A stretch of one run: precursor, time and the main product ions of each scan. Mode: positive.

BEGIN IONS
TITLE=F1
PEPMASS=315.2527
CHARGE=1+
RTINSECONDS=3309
54.9891 605
56.9810 374
71.0441 308
81.0441 379
91.0370 420
121.1290 522
139.0981 999
149.0810 449
203.1060 876
226.0980 609
END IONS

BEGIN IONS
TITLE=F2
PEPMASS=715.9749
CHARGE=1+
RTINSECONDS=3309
384.7371 879
399.8090 320
426.8480 866
441.7970 376
468.8680 678
510.9160 999
514.8060 340
542.8790 444
579.0530 583
605.9990 499
END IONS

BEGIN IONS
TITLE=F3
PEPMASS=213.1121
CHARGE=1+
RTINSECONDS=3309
54.9200 424
56.9720 411
69.0741 580
81.0170 181
97.1130 133
99.0170 433
126.0421 198
141.0350 294
171.1870 143
213.1111 999
END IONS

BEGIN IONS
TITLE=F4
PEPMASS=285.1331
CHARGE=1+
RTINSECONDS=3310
55.0051 341
56.9590 812
85.0120 316
88.0780 530
99.0051 999
142.0190 804
142.9951 691
144.0240 818
243.1400 398
268.8750 956
END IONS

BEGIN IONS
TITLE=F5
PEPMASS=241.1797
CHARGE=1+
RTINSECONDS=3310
54.9451 512
56.9610 767
69.0350 964
83.0000 910
95.0671 551
97.0350 674
105.1311 544
125.0540 478
199.1220 476
223.1160 999
END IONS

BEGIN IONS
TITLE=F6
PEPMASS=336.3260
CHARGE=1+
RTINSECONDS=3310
56.9460 415
71.0600 419
83.0291 948
85.0500 668
95.0590 612
100.1010 519
109.0481 999
111.1320 566
149.0910 931
319.3080 423
END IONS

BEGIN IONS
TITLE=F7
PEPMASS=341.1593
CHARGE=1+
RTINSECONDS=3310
56.9730 325
71.0810 157
73.0550 999
74.0350 391
83.0771 157
91.1141 784
91.9751 208
99.0150 472
99.9730 192
326.0830 405
END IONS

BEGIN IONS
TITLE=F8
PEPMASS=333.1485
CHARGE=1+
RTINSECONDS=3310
56.9690 137
97.0900 170
99.0590 99
119.0671 94
133.0420 197
149.0380 88
197.0970 316
273.0030 113
291.3550 87
333.1451 999
END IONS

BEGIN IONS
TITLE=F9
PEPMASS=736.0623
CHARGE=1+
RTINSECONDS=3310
73.9750 330
102.1410 999
441.9340 209
467.9540 328
509.8081 396
524.8940 330
551.9580 766
583.8550 220
618.7921 413
658.0890 334
END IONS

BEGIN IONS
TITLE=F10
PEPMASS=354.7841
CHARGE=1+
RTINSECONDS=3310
73.0080 717
91.1070 577
268.9410 176
284.9871 999
END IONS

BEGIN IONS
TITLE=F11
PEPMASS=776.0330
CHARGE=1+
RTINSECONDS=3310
386.7730 463
428.8760 542
470.9160 429
485.7510 220
512.9401 999
516.8051 443
544.8301 683
580.9550 441
607.9790 354
718.0310 527
END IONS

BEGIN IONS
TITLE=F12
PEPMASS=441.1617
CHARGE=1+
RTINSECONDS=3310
99.0281 999
102.1410 85
181.0450 41
352.0920 319
354.7710 43
356.7970 205
370.3690 54
370.8760 105
END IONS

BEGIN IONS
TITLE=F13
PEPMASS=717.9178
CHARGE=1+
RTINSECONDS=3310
358.7260 378
386.7350 787
401.7970 362
428.7461 999
443.7101 416
470.9601 504
512.8561 923
516.8770 493
523.9000 591
580.9711 487
END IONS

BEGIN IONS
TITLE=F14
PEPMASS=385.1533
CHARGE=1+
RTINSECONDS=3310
148.9500 220
167.0180 204
221.0661 258
223.0291 390
225.0220 624
226.9861 999
239.0710 227
241.0790 334
301.0320 232
358.6840 377
END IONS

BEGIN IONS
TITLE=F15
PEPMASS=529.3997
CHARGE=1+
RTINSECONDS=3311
104.0601 493
184.0721 999
511.4531 216
529.3950 759
END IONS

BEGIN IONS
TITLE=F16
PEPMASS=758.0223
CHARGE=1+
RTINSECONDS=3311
184.1080 999
225.1350 123
239.0701 125
281.0850 125
299.0750 531
355.0311 198
358.9920 340
415.0670 242
426.8100 163
552.8851 225
END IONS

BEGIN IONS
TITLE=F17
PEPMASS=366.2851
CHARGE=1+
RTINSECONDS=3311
57.0010 625
58.9750 232
69.0130 245
74.0540 146
80.9991 165
88.0520 999
95.1170 155
101.0500 449
156.9310 169
349.2501 306
END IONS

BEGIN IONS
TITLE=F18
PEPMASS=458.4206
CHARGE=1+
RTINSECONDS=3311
73.9910 287
88.0841 678
102.0320 494
109.0600 261
127.0931 999
180.9980 313
199.0130 480
203.1140 333
357.8971 365
358.6590 388
END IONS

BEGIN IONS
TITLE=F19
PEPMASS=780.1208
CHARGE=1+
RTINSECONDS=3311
146.8840 364
184.0090 999
514.8970 171
546.9010 138
550.9510 271
551.3030 174
582.9790 402
597.5440 907
719.8960 270
721.6110 204
END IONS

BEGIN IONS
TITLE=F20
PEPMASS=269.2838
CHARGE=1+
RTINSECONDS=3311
54.9520 310
57.0031 149
68.9760 99
71.0481 56
82.9940 73
95.0450 68
96.9980 57
98.9891 999
125.1370 58
213.1520 54
END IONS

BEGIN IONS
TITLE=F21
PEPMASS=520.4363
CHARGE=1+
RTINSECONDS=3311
74.0490 96
88.0580 238
104.0660 605
148.9591 97
159.1280 83
184.0940 999
239.1581 84
264.2000 154
298.9240 266
502.3781 175
END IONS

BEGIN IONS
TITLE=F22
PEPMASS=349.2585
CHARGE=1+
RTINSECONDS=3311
56.9411 247
70.9830 157
85.0750 135
102.0930 819
147.0440 999
149.0370 508
228.9920 355
261.0831 218
270.9800 129
331.2361 202
END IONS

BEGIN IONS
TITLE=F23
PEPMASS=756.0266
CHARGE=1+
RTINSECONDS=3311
184.0120 979
184.9141 416
354.8820 314
382.7820 709
398.9940 219
493.8670 296
508.8950 409
523.9910 358
550.9280 999
714.0301 275
END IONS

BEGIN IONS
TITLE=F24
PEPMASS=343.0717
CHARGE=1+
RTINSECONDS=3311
73.0130 882
75.0420 212
90.9750 999
93.0571 207
104.9800 498
163.0130 820
255.0210 246
283.0970 204
300.9101 224
327.0300 374
END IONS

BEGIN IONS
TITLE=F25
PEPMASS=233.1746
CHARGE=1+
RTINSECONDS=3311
59.0360 257
74.0460 272
107.0180 270
135.0900 324
145.1090 309
159.0101 385
163.0670 415
177.0490 999
177.9600 435
215.2140 346
END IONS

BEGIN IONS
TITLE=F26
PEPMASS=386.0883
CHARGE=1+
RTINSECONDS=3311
73.0511 118
149.0270 105
221.0150 156
222.0361 184
225.0820 326
226.0120 465
239.0230 183
240.1260 267
300.0550 125
357.7550 999
END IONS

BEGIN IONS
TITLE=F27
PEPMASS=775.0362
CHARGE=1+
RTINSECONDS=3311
314.1940 405
315.3860 999
383.6690 368
425.9680 604
468.0350 311
509.8520 933
513.7550 340
577.9050 463
605.0290 378
714.8521 247
END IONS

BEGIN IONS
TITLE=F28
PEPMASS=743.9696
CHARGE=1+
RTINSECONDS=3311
412.7760 328
427.8920 179
454.8300 366
469.7670 259
496.8450 642
510.8960 128
511.8690 814
525.9480 153
538.8901 999
620.9470 899
END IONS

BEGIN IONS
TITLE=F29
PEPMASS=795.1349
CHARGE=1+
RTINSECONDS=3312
122.9860 243
183.9750 999
185.1470 226
509.9791 723
525.7291 275
552.1190 739
580.1660 286
599.5770 225
606.0560 250
777.2090 461
END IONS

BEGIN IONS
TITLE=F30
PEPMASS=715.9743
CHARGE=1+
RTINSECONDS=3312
386.8030 999
426.7870 467
428.8480 955
470.8361 617
512.7890 523
516.8680 693
523.9600 644
544.8781 494
566.0030 496
581.0740 465
END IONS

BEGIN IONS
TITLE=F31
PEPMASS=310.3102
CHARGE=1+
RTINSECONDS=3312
56.9800 307
58.9440 590
59.9471 162
69.0500 231
82.9751 187
95.1040 229
97.1051 295
101.0570 999
149.0300 137
250.0580 146
END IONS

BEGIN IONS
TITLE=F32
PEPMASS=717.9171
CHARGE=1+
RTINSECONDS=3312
184.0250 855
388.7110 490
431.0320 890
472.7411 912
512.0020 999
514.9091 690
525.8430 768
553.9500 674
620.9041 517
659.9750 942
END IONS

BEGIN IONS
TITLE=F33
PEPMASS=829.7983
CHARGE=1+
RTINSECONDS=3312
81.1000 46
184.0611 333
272.1380 52
299.1640 49
523.4971 403
556.9240 53
569.5970 60
570.5910 999
646.4380 48
791.1180 74
END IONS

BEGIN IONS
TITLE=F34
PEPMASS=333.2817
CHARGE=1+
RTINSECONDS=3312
57.0141 262
80.9861 256
94.9440 283
97.0070 352
99.0471 245
118.9270 245
133.0900 483
149.0480 310
197.0650 999
290.9460 406
END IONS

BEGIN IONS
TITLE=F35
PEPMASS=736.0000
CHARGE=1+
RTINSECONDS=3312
102.0910 999
425.8191 304
467.6500 268
509.8270 522
510.7310 189
524.8301 453
551.9110 550
584.0840 250
618.8290 248
657.8301 367
END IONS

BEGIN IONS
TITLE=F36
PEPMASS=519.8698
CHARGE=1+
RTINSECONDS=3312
143.0460 300
221.9480 263
241.0470 241
299.1341 726
299.8490 433
453.5311 189
477.8300 936
478.1480 509
492.4731 244
495.8590 999
END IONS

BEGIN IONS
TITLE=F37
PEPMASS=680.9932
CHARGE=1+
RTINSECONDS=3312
388.6970 668
402.8210 322
430.8231 844
445.7130 383
472.8800 972
514.8940 670
529.9990 431
556.6851 451
557.0450 999
589.0320 364
END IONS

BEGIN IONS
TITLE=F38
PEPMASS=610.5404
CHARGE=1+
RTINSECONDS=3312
73.0030 123
221.0740 124
238.9660 183
285.0251 192
311.1510 109
313.2341 103
337.2870 93
355.1360 999
575.2290 98
610.5370 639
END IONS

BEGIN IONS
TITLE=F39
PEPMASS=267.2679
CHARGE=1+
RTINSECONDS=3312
56.9521 999
69.0061 160
95.0260 208
97.0480 214
106.9720 129
109.0881 151
123.1081 192
149.0750 184
151.0860 160
249.1180 206
END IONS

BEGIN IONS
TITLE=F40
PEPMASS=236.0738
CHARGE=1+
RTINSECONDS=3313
56.9380 999
57.9161 297
73.9080 162
95.0570 296
102.1190 229
140.9700 319
179.2021 172
180.1160 778
218.1610 190
218.9980 612
END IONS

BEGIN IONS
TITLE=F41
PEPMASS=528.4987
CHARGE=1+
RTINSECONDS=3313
85.1010 67
102.0851 999
103.1000 327
104.0160 470
184.0410 489
511.3021 90
END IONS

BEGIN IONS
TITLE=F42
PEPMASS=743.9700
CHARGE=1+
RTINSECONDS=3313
412.6581 203
413.7680 236
455.7570 371
497.5901 163
497.9880 291
512.9330 642
538.9550 198
539.9451 943
620.8290 161
621.9091 999
END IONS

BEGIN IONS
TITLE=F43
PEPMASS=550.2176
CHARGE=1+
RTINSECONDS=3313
222.0230 50
223.0800 43
241.0450 45
356.7961 393
372.0240 47
383.7420 60
384.7550 999
426.8690 553
468.8430 374
510.9510 178
END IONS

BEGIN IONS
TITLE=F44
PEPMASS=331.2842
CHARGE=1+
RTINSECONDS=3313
68.9700 93
71.0991 205
81.0700 129
83.0710 153
85.0091 107
99.0290 999
108.0711 140
108.9260 137
229.0540 97
313.3380 226
END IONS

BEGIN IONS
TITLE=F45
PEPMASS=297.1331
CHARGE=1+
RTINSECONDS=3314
56.9501 219
69.0640 142
72.9280 229
81.0321 187
91.1260 225
225.0640 334
226.0811 173
227.0110 999
229.0370 172
282.9471 135
END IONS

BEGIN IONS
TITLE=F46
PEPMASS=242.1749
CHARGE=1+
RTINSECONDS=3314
54.9921 432
57.0051 999
88.0410 455
141.9610 410
150.9870 452
182.0670 728
186.0140 482
200.1120 924
206.0230 409
213.9751 464
END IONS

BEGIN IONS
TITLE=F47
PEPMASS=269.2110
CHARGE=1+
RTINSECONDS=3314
54.9470 310
69.0630 44
99.0210 999
END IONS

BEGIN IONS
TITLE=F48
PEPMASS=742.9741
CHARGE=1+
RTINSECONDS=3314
184.0350 185
411.6910 382
425.7250 185
426.8871 201
453.8680 341
468.7630 477
495.8701 429
510.8610 857
537.8950 983
619.9210 999
END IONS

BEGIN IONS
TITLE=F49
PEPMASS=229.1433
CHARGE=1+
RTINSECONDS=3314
54.9471 112
69.0231 225
83.0590 71
88.0730 92
95.0830 78
100.0001 999
108.0540 82
114.1111 140
115.0861 107
151.0480 122
END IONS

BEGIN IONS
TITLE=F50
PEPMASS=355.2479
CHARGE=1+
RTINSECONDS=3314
56.9901 292
73.0421 696
91.0790 788
147.0930 92
249.2361 323
267.2110 220
268.7470 91
269.1611 100
277.0950 99
285.0580 999
END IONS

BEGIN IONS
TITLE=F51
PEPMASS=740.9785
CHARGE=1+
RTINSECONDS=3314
102.1170 265
183.9790 689
451.8271 669
493.8361 423
508.9260 955
535.8370 474
536.2681 500
617.5270 259
617.8270 999
618.2100 278
END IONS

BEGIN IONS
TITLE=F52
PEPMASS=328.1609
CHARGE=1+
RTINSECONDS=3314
56.9990 79
73.0520 93
90.9710 78
98.9950 139
221.0681 876
225.0130 420
227.1230 43
233.8001 65
239.1070 999
244.1220 57
END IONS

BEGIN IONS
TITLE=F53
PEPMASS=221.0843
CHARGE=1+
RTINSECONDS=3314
57.0301 64
73.0161 234
74.9950 110
91.0660 227
93.1210 145
148.9971 999
177.0320 43
209.0330 58
END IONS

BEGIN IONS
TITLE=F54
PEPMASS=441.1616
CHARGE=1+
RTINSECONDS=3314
58.9180 393
59.9600 305
88.0441 723
99.0140 999
102.1370 343
353.0530 195
355.7170 175
357.7241 605
371.8980 666
399.7120 322
END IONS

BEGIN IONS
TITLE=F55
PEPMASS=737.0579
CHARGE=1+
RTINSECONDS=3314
426.6550 323
441.6941 301
468.8260 370
483.7380 287
510.8170 457
525.9560 227
553.0330 999
584.8530 467
616.8650 254
619.9590 267
END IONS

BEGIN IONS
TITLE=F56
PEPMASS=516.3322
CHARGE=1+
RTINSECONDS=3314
88.0790 117
102.1161 999
119.0650 214
327.3021 82
355.2760 136
END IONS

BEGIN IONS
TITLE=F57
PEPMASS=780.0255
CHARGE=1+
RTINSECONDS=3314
88.0700 999
184.0151 539
514.7600 323
524.0851 464
526.0250 297
550.9570 974
583.0210 305
583.6530 309
606.0690 321
720.0190 448
END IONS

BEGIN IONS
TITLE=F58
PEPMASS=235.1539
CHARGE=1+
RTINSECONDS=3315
56.9461 708
80.9860 42
95.0601 69
101.0520 59
107.0510 44
119.0620 50
123.0201 100
177.1311 43
179.1300 999
END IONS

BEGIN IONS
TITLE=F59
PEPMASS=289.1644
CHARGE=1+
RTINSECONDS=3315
57.0340 160
82.9650 170
88.0210 137
99.0090 999
121.0610 242
123.0410 167
215.0720 138
229.0920 364
231.0800 129
271.2290 309
END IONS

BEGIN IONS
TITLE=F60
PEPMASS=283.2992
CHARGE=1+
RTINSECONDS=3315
54.9341 112
88.1070 364
142.0641 999
END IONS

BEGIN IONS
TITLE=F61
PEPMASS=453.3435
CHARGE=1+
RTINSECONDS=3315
102.1340 175
109.1090 68
209.1600 328
210.1280 196
226.1630 105
336.2180 189
355.7150 67
393.2131 60
411.1131 96
435.4011 999
END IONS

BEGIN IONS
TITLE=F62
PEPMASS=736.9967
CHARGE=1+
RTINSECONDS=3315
102.0910 359
384.7150 414
426.7411 295
468.9360 594
510.9580 727
525.7960 294
552.9371 999
584.8060 293
620.1430 376
658.8781 817
END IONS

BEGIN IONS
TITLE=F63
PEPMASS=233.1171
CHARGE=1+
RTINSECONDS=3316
56.9590 999
58.9390 515
107.1240 322
109.1310 386
135.0521 376
159.0790 554
163.1440 358
177.0560 314
191.0520 359
215.1451 633
END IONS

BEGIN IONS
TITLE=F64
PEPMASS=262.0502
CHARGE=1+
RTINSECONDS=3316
85.0451 117
98.9290 205
132.9391 194
149.9191 129
158.8770 348
159.8320 385
161.0070 143
173.8651 199
178.0020 999
217.9241 140
END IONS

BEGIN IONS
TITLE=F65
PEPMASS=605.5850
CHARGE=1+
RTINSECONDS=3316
67.0480 128
81.0250 197
83.0310 226
94.9880 133
109.0540 157
265.1671 195
299.2290 999
346.3971 862
430.6590 190
570.5961 626
END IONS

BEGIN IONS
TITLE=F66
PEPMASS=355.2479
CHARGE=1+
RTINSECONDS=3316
56.9670 356
72.9871 651
73.9200 231
91.0360 666
92.0661 223
249.2250 226
268.2910 211
269.0320 149
285.0461 443
285.9870 999
END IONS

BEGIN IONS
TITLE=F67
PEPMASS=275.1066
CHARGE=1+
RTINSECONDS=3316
56.9981 197
105.0390 999
108.9990 180
135.0260 124
147.0350 111
149.0401 151
173.0401 127
175.0331 134
197.1020 568
257.2870 119
END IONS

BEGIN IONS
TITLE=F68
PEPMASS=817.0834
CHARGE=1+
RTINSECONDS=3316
184.1390 999
383.9051 275
467.6580 530
509.9650 371
522.6830 215
524.8180 332
525.7720 198
551.9270 904
584.0910 256
757.1350 174
END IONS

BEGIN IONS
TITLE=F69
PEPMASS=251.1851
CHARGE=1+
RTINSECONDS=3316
56.9680 411
59.0380 782
60.0020 268
101.0100 259
149.0071 217
149.9431 246
195.9521 450
224.1631 327
234.2460 999
235.2110 945
END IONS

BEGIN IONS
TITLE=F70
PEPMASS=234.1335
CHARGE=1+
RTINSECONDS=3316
54.9950 155
82.9811 110
100.9800 108
155.0430 785
173.0611 841
178.0850 116
192.0630 121
199.0740 164
217.0850 892
234.1351 999
END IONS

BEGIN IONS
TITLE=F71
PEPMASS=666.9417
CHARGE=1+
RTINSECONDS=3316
135.0970 132
161.0651 130
369.3481 999
416.4991 102
431.7490 108
458.8040 116
500.8541 178
515.7600 209
542.9130 268
625.0281 116
END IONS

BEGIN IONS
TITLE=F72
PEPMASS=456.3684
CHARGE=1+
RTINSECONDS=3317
74.0460 406
85.0230 103
88.0210 47
102.0751 999
232.2241 64
276.9290 51
356.7560 122
372.6771 48
384.6550 50
386.9191 98
END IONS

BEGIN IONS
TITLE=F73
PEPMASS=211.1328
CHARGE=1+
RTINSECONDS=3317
54.9770 389
57.0421 911
68.9321 388
80.9770 313
105.0670 999
109.0610 865
123.0090 402
149.0060 501
151.0710 508
155.1020 725
END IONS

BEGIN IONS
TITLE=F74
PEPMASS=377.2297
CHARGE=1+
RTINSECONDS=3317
85.0441 401
105.0550 187
128.9930 161
179.0940 185
273.8481 156
302.0370 236
335.2730 169
336.0840 999
341.9250 178
360.2580 186
END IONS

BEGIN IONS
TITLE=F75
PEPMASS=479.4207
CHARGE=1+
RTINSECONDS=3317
88.1070 456
142.1261 999
221.9520 279
223.0440 216
226.1250 197
239.1470 243
241.0210 211
298.2110 332
301.9460 210
372.1241 420
END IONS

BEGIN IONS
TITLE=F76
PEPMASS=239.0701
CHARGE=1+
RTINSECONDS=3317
57.0070 534
73.0451 407
89.0940 581
91.0021 542
95.0751 266
104.9920 322
123.0280 253
133.1400 185
137.1180 172
221.1320 999
END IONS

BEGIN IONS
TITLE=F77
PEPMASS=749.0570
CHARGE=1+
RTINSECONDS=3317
88.0900 999
110.9800 114
385.2540 139
431.6901 97
493.4160 90
497.6980 150
524.8311 136
564.9700 88
569.4810 101
603.3670 101
END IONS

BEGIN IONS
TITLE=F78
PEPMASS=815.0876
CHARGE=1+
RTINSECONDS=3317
184.0090 999
185.1040 154
397.8720 135
524.1030 107
527.6040 95
549.9320 266
607.2291 85
631.0441 113
737.2020 76
755.1431 94
END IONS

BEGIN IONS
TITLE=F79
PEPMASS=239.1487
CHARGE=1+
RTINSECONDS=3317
57.0161 327
59.0181 456
68.9890 279
81.0321 236
94.9130 356
121.1151 221
135.1140 214
219.0410 225
219.9781 242
237.1411 999
END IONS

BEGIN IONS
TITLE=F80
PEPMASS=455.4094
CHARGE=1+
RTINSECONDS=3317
97.0661 150
100.9850 174
102.0061 158
110.8440 152
149.0240 237
167.0011 296
231.0901 999
357.8340 437
413.3650 248
437.2401 405
END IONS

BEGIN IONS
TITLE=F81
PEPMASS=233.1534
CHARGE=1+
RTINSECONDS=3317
56.9281 999
58.9050 368
109.0100 312
121.0810 360
134.9571 419
148.9710 376
176.9931 597
177.9430 269
205.1100 355
215.0190 512
END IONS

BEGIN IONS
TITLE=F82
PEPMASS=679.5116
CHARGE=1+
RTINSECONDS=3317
210.0610 332
436.2930 189
495.1750 440
514.8871 210
551.2870 999
607.4090 940
662.2370 181
662.5831 550
663.2280 185
663.5820 666
END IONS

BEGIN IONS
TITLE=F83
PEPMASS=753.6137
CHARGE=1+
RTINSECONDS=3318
184.1040 999
185.0350 250
186.0650 158
END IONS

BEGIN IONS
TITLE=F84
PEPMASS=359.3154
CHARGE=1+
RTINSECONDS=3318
54.9260 70
56.9620 121
70.9550 96
81.0720 52
95.1110 77
99.0051 999
100.0900 397
109.1230 59
270.1210 140
341.2720 62
END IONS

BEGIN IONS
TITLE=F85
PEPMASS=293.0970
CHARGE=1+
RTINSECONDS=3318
56.9890 102
58.9701 141
71.0320 130
101.0490 999
123.0831 965
136.9781 81
149.0420 256
197.0730 144
251.1030 77
275.0750 76
END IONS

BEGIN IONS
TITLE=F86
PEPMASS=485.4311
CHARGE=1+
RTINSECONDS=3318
58.9611 999
100.9220 79
102.0610 439
357.0360 100
357.4390 128
357.8320 143
373.8130 238
401.4850 130
401.9140 105
467.2021 63
END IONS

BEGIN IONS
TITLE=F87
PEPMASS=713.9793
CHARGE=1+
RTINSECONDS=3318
354.6640 326
382.7610 865
397.7860 342
424.8170 977
466.8850 699
481.8080 377
508.9980 999
540.9980 503
576.8721 559
603.9901 519
END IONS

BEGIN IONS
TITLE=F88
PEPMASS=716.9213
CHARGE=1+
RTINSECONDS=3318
385.9030 535
426.8290 514
427.8311 935
469.7591 914
484.8510 583
511.8250 999
512.2111 392
579.9120 861
593.0210 482
606.9750 462
END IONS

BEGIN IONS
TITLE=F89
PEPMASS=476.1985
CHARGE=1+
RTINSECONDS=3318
142.0281 999
222.0281 384
224.9780 430
227.1071 478
239.1371 440
240.1220 488
241.0820 404
296.9850 382
301.1390 414
372.1031 539
END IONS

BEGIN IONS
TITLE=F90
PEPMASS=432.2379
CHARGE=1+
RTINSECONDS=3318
72.8860 132
74.0390 328
98.9710 162
102.1131 164
133.0711 146
135.0681 999
149.0490 126
355.0800 123
371.9081 195
414.2471 163
END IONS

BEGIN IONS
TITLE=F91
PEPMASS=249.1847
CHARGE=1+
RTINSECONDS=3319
57.0380 999
59.0460 339
88.0350 288
101.0620 453
122.0481 197
149.0590 263
162.0701 399
222.1020 235
231.8920 379
232.2220 614
END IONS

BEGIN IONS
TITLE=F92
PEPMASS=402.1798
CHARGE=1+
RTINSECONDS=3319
99.0021 999
100.0230 332
221.0290 175
222.0531 223
225.0240 423
226.0420 383
239.0780 178
239.9980 313
296.0811 378
299.9720 147
END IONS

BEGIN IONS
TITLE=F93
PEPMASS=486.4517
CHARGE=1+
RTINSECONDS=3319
58.9430 93
60.0031 999
88.0321 88
102.0560 311
357.6931 45
358.9710 48
402.7061 40
END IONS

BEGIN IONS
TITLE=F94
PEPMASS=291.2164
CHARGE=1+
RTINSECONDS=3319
56.9221 999
58.9720 445
89.0301 166
97.0580 142
99.0861 125
105.0541 201
121.0441 641
122.8780 116
197.1170 360
231.2020 106
END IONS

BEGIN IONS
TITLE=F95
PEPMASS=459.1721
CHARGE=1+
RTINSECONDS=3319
148.9730 644
167.0540 425
221.1000 633
222.0960 422
224.9601 606
225.9420 707
238.9240 422
240.0690 502
299.9080 999
383.3320 419
END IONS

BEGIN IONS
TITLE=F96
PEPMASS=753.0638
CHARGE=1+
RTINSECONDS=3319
88.0391 320
96.9850 103
184.1240 999
441.8141 91
462.2720 102
469.0551 103
498.8421 104
510.9980 199
632.9991 226
693.1710 93
END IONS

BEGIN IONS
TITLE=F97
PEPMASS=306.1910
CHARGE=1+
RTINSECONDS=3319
54.9710 86
72.9900 71
88.0990 153
99.0490 999
164.0520 57
END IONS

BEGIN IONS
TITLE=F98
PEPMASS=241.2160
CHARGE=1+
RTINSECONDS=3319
55.0150 729
56.9330 999
69.0200 599
70.9340 416
83.0900 524
95.1020 636
97.0471 429
100.0980 408
105.0220 560
223.0490 770
END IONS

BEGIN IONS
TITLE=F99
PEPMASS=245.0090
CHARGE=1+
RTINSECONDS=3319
54.9420 745
55.9291 258
72.9350 273
83.0570 692
99.0240 999
119.0191 310
144.9100 263
160.8771 277
162.9400 535
183.0451 165
END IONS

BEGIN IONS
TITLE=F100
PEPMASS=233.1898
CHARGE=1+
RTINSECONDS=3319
56.9781 999
58.9531 286
94.9750 230
105.0800 185
145.1000 263
163.0130 216
173.0980 298
176.9550 389
190.8860 321
215.0360 250
END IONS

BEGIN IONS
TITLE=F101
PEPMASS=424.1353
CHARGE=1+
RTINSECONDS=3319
56.9340 99
88.0400 113
99.0730 999
102.1161 61
351.9370 136
353.6960 343
354.1860 145
356.7690 56
360.2970 58
381.6801 132
END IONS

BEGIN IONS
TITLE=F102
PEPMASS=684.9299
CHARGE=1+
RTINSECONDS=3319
91.0601 503
221.0541 342
238.9570 310
354.9860 534
359.1060 999
359.7291 362
360.1121 580
429.0740 373
429.4530 343
430.0200 653
END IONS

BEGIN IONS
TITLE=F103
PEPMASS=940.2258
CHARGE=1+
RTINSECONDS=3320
384.6640 659
427.8300 281
454.8070 397
468.8091 285
496.8650 347
511.7171 949
538.8290 781
620.8720 999
696.1820 250
714.0961 277
END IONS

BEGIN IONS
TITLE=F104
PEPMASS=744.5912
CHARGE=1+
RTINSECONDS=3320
184.0840 999
455.7560 77
470.8091 117
497.8670 121
512.7200 206
539.7890 202
540.1201 146
579.7311 84
603.5490 265
621.8480 140
END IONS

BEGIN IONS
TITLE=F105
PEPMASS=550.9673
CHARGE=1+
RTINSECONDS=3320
221.0540 294
222.0580 203
225.0721 173
239.0930 403
240.0650 230
354.9890 140
382.7791 999
424.7730 648
466.8701 419
508.8310 159
END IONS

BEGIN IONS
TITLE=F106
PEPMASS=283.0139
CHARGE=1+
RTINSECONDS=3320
54.9481 107
88.0691 372
142.0220 999
END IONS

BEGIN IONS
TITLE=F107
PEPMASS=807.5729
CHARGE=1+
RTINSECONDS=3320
86.0120 46
184.0231 999
185.0810 128
624.5570 75
748.5760 83
END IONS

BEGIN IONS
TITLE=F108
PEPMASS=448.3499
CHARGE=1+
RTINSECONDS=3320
57.0070 346
70.9301 372
85.1130 221
99.0771 270
141.9260 137
148.9631 999
150.0290 548
359.9580 209
360.8281 185
361.8791 314
END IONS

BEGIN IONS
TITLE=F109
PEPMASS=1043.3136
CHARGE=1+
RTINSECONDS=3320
356.7310 215
384.9530 330
426.8380 329
468.8750 353
483.9871 168
510.9750 301
525.8990 364
552.9910 999
584.9521 236
698.9301 143
END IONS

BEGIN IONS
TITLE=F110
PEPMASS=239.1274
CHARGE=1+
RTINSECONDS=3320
56.9110 337
71.0640 108
73.0370 419
88.9530 329
90.9950 691
104.9901 303
123.1080 161
163.0511 122
211.0830 118
221.0721 999
END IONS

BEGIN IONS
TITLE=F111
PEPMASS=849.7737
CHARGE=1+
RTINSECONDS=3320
81.0930 244
83.0461 171
121.1101 164
550.4561 994
552.5941 145
552.9170 195
575.6100 238
576.6241 999
578.5270 424
604.7131 218
END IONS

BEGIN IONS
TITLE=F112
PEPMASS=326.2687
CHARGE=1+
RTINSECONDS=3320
57.0140 78
58.9591 149
71.0410 81
87.9451 51
121.0770 92
183.0891 52
242.0271 999
283.9390 76
326.2650 265
END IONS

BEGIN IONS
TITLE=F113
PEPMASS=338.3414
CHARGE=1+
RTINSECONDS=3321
56.9911 866
97.0010 433
100.1060 742
182.1411 426
209.0790 422
210.1470 666
213.1630 713
227.1150 662
249.1420 999
267.2810 690
END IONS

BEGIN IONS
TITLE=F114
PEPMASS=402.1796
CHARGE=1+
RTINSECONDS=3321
71.0910 779
148.9830 999
224.9581 554
225.9221 446
227.0670 698
228.0341 653
240.1600 373
241.1500 541
298.1710 465
363.1980 350
END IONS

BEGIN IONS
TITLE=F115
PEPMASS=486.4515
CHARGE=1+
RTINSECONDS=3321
59.9331 999
60.8861 237
88.0460 146
102.0331 230
103.1291 122
177.1260 113
203.0580 88
317.3880 99
332.9080 251
346.1600 85
END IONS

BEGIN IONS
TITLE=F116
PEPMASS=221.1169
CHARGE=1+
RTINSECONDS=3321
56.9500 54
72.9461 999
73.9800 571
86.9420 59
91.0371 923
92.0331 644
162.0720 47
166.0380 75
179.9450 53
208.0370 62
END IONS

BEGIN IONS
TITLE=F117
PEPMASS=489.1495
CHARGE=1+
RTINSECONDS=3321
73.9400 253
90.9481 189
105.0060 999
118.9601 333
122.9340 341
132.8921 192
360.7400 202
400.9460 389
411.1230 437
418.9420 288
END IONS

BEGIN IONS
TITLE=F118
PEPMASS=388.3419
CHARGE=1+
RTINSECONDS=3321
56.9891 212
71.0011 235
73.0700 109
100.9870 236
111.0641 622
129.0611 999
147.0110 588
224.9700 92
227.0920 114
355.1970 230
END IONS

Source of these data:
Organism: Homo sapiens
MS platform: Orbitrap Eclipse
Preparation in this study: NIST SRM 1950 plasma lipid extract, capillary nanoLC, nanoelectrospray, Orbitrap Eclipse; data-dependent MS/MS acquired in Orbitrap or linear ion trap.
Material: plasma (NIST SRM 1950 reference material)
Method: MS/MS in quadrupole linear ion trap
Data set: Maximizing MS/MS Acquisition for Lipidomics Using Capillary Separation and Orbitrap Tribrid Mass Spectrometer
Tags: lipidomics, nanoLC, tribrid instrument
